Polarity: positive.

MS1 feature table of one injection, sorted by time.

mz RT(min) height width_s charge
417.082 6.41 5.0e1 3 -
866.307 6.41 4.5e1 3 -
605.299 6.41 4.1e1 3 -
805.698 6.41 3.0e1 2 -
418.074 6.42 4.8e1 3 -
555.148 6.42 2.5e1 4 -
149.135 6.44 1.8e1 4 -
141.961 6.45 4.0e1 26 -
925.311 6.46 1.7e1 4 -
166.087 6.47 4.6e1 3 -
1461.847 6.47 2.4e1 7 -
169.982 6.47 1.6e1 5 -
420.096 6.48 3.6e1 2 -
405.120 6.49 4.3e1 3 -
186.958 6.50 3.8e1 9 -
130.968 6.53 6.9e1 111 -
169.978 6.54 1.9e1 16 -
800.300 6.62 4.7e1 3 -
535.297 6.62 4.0e1 3 -
567.313 6.62 3.7e1 5 -
535.286 6.63 3.9e1 5 -
301.253 6.63 3.5e1 4 -
111.987 6.67 2.8e1 9 -
154.990 6.71 2.0e1 6 -
159.123 6.74 2.4e1 3 -
843.245 6.75 6.3e1 4 -
803.243 6.75 5.4e1 3 -
820.253 6.75 3.2e1 3 -
557.169 6.76 7.3e1 4 -
838.280 6.76 3.2e1 3 -
112.018 6.78 3.2e1 9 -
285.171 6.79 3.5e1 4 -
169.977 6.79 2.3e1 4 -
130.968 6.81 6.7e1 24 -
877.256 6.82 2.5e1 4 -
154.993 6.82 1.9e1 6 -
128.953 6.87 6.3e1 77 -
186.961 6.87 5.0e1 46 -
599.179 6.90 4.3e1 3 -
115.969 6.93 2.0e1 10 -
843.248 6.93 2.0e1 4 -
285.173 6.97 3.2e1 4 -
847.251 6.98 1.6e1 6 -
616.299 6.98 4.1e1 4 -
113.965 6.99 6.5e1 81 -
581.294 6.99 2.6e1 2 -
111.981 7.00 2.0e1 4 -
291.199 7.00 2.0e1 3 -
557.167 7.01 7.6e1 5 -
141.962 7.01 4.2e1 29 -
558.179 7.01 2.7e1 4 -
631.148 7.01 2.6e1 4 -
154.993 7.02 2.7e1 7 -
498.155 7.02 2.6e1 3 -
877.264 7.02 2.1e1 3 -
714.079 7.07 8.0e1 4 -
330.070 7.07 5.4e1 2 -
430.000 7.07 3.6e1 4 -
839.251 7.07 2.4e1 3 -
715.069 7.09 4.0e1 3 -
111.986 7.09 2.9e1 9 -
645.298 7.11 2.5e1 4 -
110.018 7.11 2.1e1 9 -
301.073 7.14 5.1e1 3 -
374.290 7.15 3.4e1 6 -
360.275 7.15 5.4e1 4 -
594.293 7.15 5.2e1 4 -
1094.524 7.15 4.7e1 4 1
381.155 7.15 1.7e1 3 -
311.224 7.16 8.4e1 4 -
695.405 7.16 7.4e1 3 -
706.381 7.16 6.7e1 3 -
692.361 7.16 6.7e1 4 1
133.102 7.16 5.9e1 3 -
135.120 7.16 5.1e1 3 -
707.375 7.16 4.4e1 3 -
239.181 7.16 3.9e1 2 -
167.144 7.16 3.9e1 5 -
265.223 7.16 3.8e1 4 -
1039.608 7.16 3.7e1 3 -
171.109 7.16 2.9e1 3 -
149.095 7.16 2.4e1 3 -
107.086 7.16 2.2e1 4 -
307.091 7.17 6.5e1 5 -
267.068 7.17 5.1e1 4 -
732.354 7.17 4.3e1 4 -
382.150 7.17 3.0e1 5 -
675.245 7.21 4.4e1 3 -
169.980 7.21 1.9e1 5 -
315.232 7.22 2.6e1 4 -
498.155 7.22 2.4e1 3 -
598.321 7.22 2.4e1 5 -
154.989 7.23 2.2e1 5 -
661.289 7.25 6.9e1 3 -
659.139 7.29 3.2e1 3 -
861.256 7.30 1.7e1 3 -
171.991 7.31 2.0e1 7 -
100.509 7.35 1.7e1 9 -
111.985 7.36 2.3e1 10 -
115.966 7.36 2.1e1 13 -
171.996 7.37 1.7e1 8 -
186.961 7.40 4.6e1 13 -
401.183 7.41 7.8e1 4 -
141.962 7.42 3.7e1 3 -
127.041 7.42 2.1e1 3 -
169.981 7.42 2.0e1 5 -
432.114 7.42 1.9e1 3 -
331.090 7.42 1.8e1 4 -
113.967 7.44 5.8e1 13 -
527.154 7.44 1.7e1 2 -
128.953 7.45 5.8e1 23 -
154.996 7.45 1.9e1 3 -
115.964 7.46 1.8e1 7 -
182.985 7.46 1.6e1 12 -
599.182 7.47 3.4e1 3 -
110.019 7.47 2.1e1 24 -
154.992 7.49 2.2e1 7 -
821.201 7.49 1.8e1 5 -
285.067 7.52 5.7e1 3 -
238.070 7.52 4.6e1 4 -
141.960 7.52 3.9e1 10 -
511.198 7.53 5.1e1 2 -
123.113 7.53 2.6e1 4 -
169.978 7.55 1.7e1 3 -
885.252 7.59 5.6e1 5 -
687.465 7.59 1.8e1 4 -
251.073 7.59 1.7e1 3 -
369.207 7.59 8.7e1 4 -
348.277 7.59 8.7e1 4 -
133.103 7.59 8.1e1 4 1
135.118 7.59 7.4e1 4 -
313.239 7.59 7.3e1 3 -
167.144 7.59 6.7e1 3 -
608.466 7.59 5.9e1 3 -
696.390 7.59 5.8e1 2 -
151.113 7.59 5.3e1 3 -
267.068 7.59 5.2e1 5 -
179.145 7.59 5.2e1 3 -
736.380 7.59 4.3e1 3 1
389.168 7.59 4.3e1 5 -
1215.483 7.59 3.9e1 2 -
779.315 7.59 3.1e1 4 -
125.097 7.59 2.6e1 4 -
121.103 7.59 2.6e1 3 -
107.087 7.59 2.4e1 3 -
425.292 7.59 2.0e1 2 -
596.301 7.60 7.6e1 5 -
259.210 7.60 7.2e1 4 -
851.551 7.60 6.3e1 3 1
426.175 7.60 5.8e1 4 -
111.081 7.60 2.5e1 2 -
389.273 7.60 2.0e1 3 -
362.291 7.61 5.0e1 2 -
817.346 7.61 2.2e1 3 1
383.173 7.61 1.7e1 3 -
612.298 7.62 8.3e1 3 -
481.313 7.62 6.0e1 3 -
301.257 7.62 4.3e1 3 -
323.087 7.64 4.7e1 2 -
141.962 7.65 3.2e1 5 -
111.986 7.65 1.9e1 4 -
139.993 7.67 1.6e1 5 -
599.328 7.69 6.7e1 3 -
598.323 7.69 5.7e1 4 -
268.080 7.69 3.7e1 6 -
215.166 7.69 3.1e1 2 -
681.425 7.69 2.6e1 3 -
753.330 7.69 1.9e1 3 -
275.085 7.69 1.7e1 3 -
452.223 7.70 9.0e1 3 -
137.133 7.70 8.9e1 3 -
480.239 7.70 8.5e1 4 -
133.103 7.70 8.1e1 5 -
121.102 7.70 6.2e1 3 -
761.303 7.70 5.5e1 3 -
740.360 7.70 4.9e1 3 -
123.082 7.70 2.9e1 3 -
309.106 7.70 2.5e1 2 -
115.074 7.70 2.4e1 3 -
272.084 7.70 2.2e1 4 -
109.099 7.70 2.2e1 3 -
747.313 7.70 2.2e1 4 -
141.091 7.70 1.8e1 4 -
133.101 7.70 8.2e1 5 -
135.118 7.70 7.6e1 4 -
105.071 7.70 5.2e1 4 -
467.266 7.70 3.9e1 4 -
536.152 7.70 3.2e1 3 -
280.089 7.70 2.5e1 6 -
137.099 7.70 2.3e1 2 -
167.146 7.71 3.0e1 3 -
186.955 7.75 4.1e1 4 -
566.312 7.75 3.1e1 4 -
351.215 7.83 5.2e1 4 -
169.983 7.83 2.0e1 6 -
154.990 7.84 2.4e1 15 -
427.104 7.85 1.9e1 3 -
171.996 7.86 1.7e1 5 -
154.996 7.86 1.6e1 5 -
186.960 7.88 5.2e1 18 -
311.224 7.89 2.1e1 3 -
241.885 7.91 1.8e1 6 -
679.269 7.92 7.6e1 3 -
351.222 7.92 2.8e1 4 -
618.240 7.92 2.0e1 5 -
110.017 7.92 1.9e1 8 -
602.357 7.93 8.1e1 4 1
682.277 7.93 6.8e1 5 1
506.282 7.94 3.3e1 4 -
169.979 7.94 1.7e1 4 -
1191.644 7.95 6.4e1 3 -
249.058 7.95 3.1e1 7 -
1223.575 7.96 6.4e1 3 1
1222.566 7.96 5.0e1 4 -
273.223 7.96 3.6e1 3 -
469.288 7.96 2.6e1 4 -
616.372 7.96 2.3e1 3 -
1187.683 7.96 2.0e1 4 -
904.308 7.96 2.0e1 3 -
313.121 7.96 1.7e1 4 -
641.250 7.97 4.0e1 4 -
1189.634 7.97 2.2e1 3 -
495.278 7.97 1.9e1 3 -
485.291 7.97 8.1e1 3 -
605.294 7.97 7.5e1 3 -
636.231 7.97 7.3e1 4 1
529.282 7.97 6.0e1 3 -
565.310 7.97 5.6e1 4 -
548.297 7.97 5.0e1 2 -
300.243 7.97 3.5e1 3 -
111.985 8.01 2.2e1 15 -
141.962 8.02 4.7e1 25 -
169.983 8.03 1.6e1 6 -
141.959 8.04 3.9e1 6 -
115.966 8.04 2.5e1 10 -
128.953 8.05 6.5e1 22 -
679.278 8.06 3.0e1 5 -
557.168 8.07 3.5e1 3 -
550.308 8.07 3.1e1 3 -
301.255 8.08 7.6e1 5 1
885.267 8.08 1.8e1 3 -
154.992 8.08 2.4e1 5 -
169.976 8.11 2.1e1 5 -
186.958 8.13 4.4e1 4 1
149.024 8.14 3.7e1 3 -
110.018 8.18 3.2e1 36 -
139.994 8.18 1.8e1 11 -
113.964 8.19 6.0e1 6 -
141.959 8.19 4.0e1 6 1
111.985 8.19 2.2e1 6 -
569.181 8.19 1.8e1 4 -
113.965 8.20 6.4e1 80 -
169.981 8.23 2.3e1 4 -
171.992 8.24 1.7e1 4 -
141.962 8.28 5.1e1 52 -
186.961 8.35 5.2e1 11 -
130.968 8.35 6.6e1 76 -
154.989 8.36 2.6e1 13 -
139.992 8.39 2.3e1 4 -
353.234 8.41 8.1e1 4 -
366.148 8.42 2.6e1 5 -
605.295 8.44 3.5e1 3 -
600.343 8.44 3.1e1 3 -
139.987 8.45 1.9e1 5 -
156.971 8.49 1.7e1 4 -
186.959 8.50 5.0e1 11 -
265.107 8.52 5.6e1 4 -
111.521 8.52 1.8e1 15 -
241.889 8.53 2.5e1 5 -
154.993 8.54 1.8e1 5 -
115.969 8.60 1.6e1 4 -
111.983 8.61 2.9e1 17 -
154.989 8.62 2.3e1 3 -
265.106 8.68 7.3e1 4 1
139.990 8.71 2.1e1 10 -
186.960 8.73 5.7e1 11 -
100.508 8.76 1.8e1 23 -
154.990 8.78 2.3e1 8 -
111.984 8.79 2.2e1 5 -
128.952 8.80 5.4e1 38 -
241.890 8.80 1.7e1 12 -
230.250 8.81 2.8e1 3 -
169.978 8.82 2.1e1 9 -
139.986 8.83 2.4e1 5 -
115.966 8.83 1.9e1 12 -
139.991 8.85 2.6e1 15 -
334.236 8.90 7.0e1 4 -
111.519 8.90 1.7e1 21 -
154.996 8.91 2.2e1 2 -
154.988 8.96 2.4e1 6 -
171.991 8.96 1.6e1 9 -
186.959 8.96 4.8e1 10 1
288.257 9.00 3.9e1 3 -
291.202 9.00 1.8e1 4 -
130.968 9.05 4.7e1 12 -
100.510 9.06 1.6e1 4 -
425.136 9.11 8.9e1 4 -
366.041 9.11 4.2e1 4 -
426.133 9.11 2.4e1 4 -
235.008 9.11 2.0e1 3 -
169.980 9.11 1.9e1 4 -
486.097 9.12 8.7e1 4 -
419.223 9.12 5.7e1 6 -
147.068 9.12 4.7e1 4 -
608.224 9.12 4.2e1 2 -
482.104 9.12 2.7e1 4 -
265.114 9.12 2.0e1 3 -
488.272 9.12 6.2e1 2 -
471.251 9.12 3.6e1 4 -
321.043 9.12 2.9e1 4 -
247.009 9.12 2.0e1 5 -
294.085 9.12 1.7e1 2 -
221.053 9.13 2.2e1 4 -
391.289 9.17 2.3e1 4 -
288.294 9.18 7.8e1 5 -
277.184 9.25 3.5e1 4 -
186.961 9.26 5.0e1 28 -
111.984 9.27 2.7e1 18 -
304.287 9.30 1.8e1 2 -
184.991 9.31 2.0e1 4 -
130.968 9.32 4.8e1 18 -
110.018 9.34 2.9e1 38 -
141.962 9.39 4.5e1 24 -
169.981 9.40 2.0e1 8 -
327.009 9.47 1.6e1 3 -
316.290 9.48 3.5e1 4 -
139.987 9.50 2.6e1 13 -
304.287 9.52 2.5e1 3 -
186.959 9.54 4.4e1 18 -
241.885 9.55 1.9e1 6 -
100.507 9.55 1.9e1 2 -
145.935 9.55 1.6e1 4 -
139.991 9.57 2.4e1 4 -
130.968 9.58 4.6e1 22 -
275.209 9.58 3.8e1 4 -
182.975 9.58 1.7e1 5 -
143.960 9.59 1.7e1 4 -
184.986 9.61 2.1e1 9 -
111.982 9.61 1.8e1 5 -
154.989 9.69 1.8e1 7 -
275.200 9.70 3.2e1 4 -
115.967 9.70 2.1e1 24 -
333.205 9.71 3.2e1 4 -
293.214 9.71 2.2e1 4 -
141.961 9.77 4.2e1 8 -
1179.147 9.78 2.8e1 3 -
1191.382 9.78 2.9e1 9 -
159.968 9.78 1.7e1 8 -
1179.391 9.79 4.7e1 6 2
943.904 9.79 2.8e1 8 -
943.701 9.79 2.3e1 4 1
944.105 9.79 2.3e1 8 -
944.510 9.79 2.2e1 4 -
944.313 9.79 2.1e1 4 -
954.295 9.79 1.7e1 4 -
1191.900 9.79 1.7e1 7 -
1179.642 9.80 3.4e1 8 -
943.718 9.80 2.9e1 8 -
953.707 9.80 2.9e1 9 -
953.519 9.80 2.4e1 4 -
953.098 9.81 3.3e1 4 -
953.308 9.81 3.2e1 7 -
1191.145 9.81 2.4e1 5 2
1191.879 9.81 2.0e1 6 -
953.497 9.82 2.7e1 6 -
1179.126 9.82 2.2e1 4 -
943.502 9.82 2.0e1 6 -
143.962 9.82 2.0e1 3 -
947.699 9.82 1.9e1 7 -
946.907 9.82 1.7e1 3 1
111.983 9.83 1.9e1 5 -
953.909 9.83 1.8e1 6 -
139.991 9.83 2.9e1 14 -
112.965 9.84 2.0e1 4 -
953.117 9.85 1.8e1 3 -
143.958 9.85 1.6e1 4 -
943.707 9.86 2.2e1 5 -
333.211 9.88 2.2e1 4 -
183.082 9.89 7.4e1 5 -
186.962 9.90 5.1e1 22 -
139.990 9.92 2.8e1 15 -
141.967 9.94 4.1e1 3 -
523.271 9.94 1.7e1 3 -
169.979 9.95 1.9e1 5 -
387.196 9.96 4.5e1 6 -
111.521 9.97 2.0e1 16 -
169.984 9.98 1.9e1 7 -
154.995 9.99 2.4e1 8 -
182.980 9.99 2.2e1 4 -
128.951 10.01 4.1e1 13 -
130.970 10.01 3.9e1 6 -
184.986 10.01 2.4e1 8 -
502.285 10.06 1.7e1 5 -
523.270 10.06 1.6e1 4 -
139.991 10.07 3.1e1 7 -
437.198 10.08 6.1e1 5 -
111.985 10.08 2.2e1 13 -
446.258 10.10 5.6e1 5 1
128.954 10.11 3.9e1 15 -
318.301 10.12 6.6e1 5 1
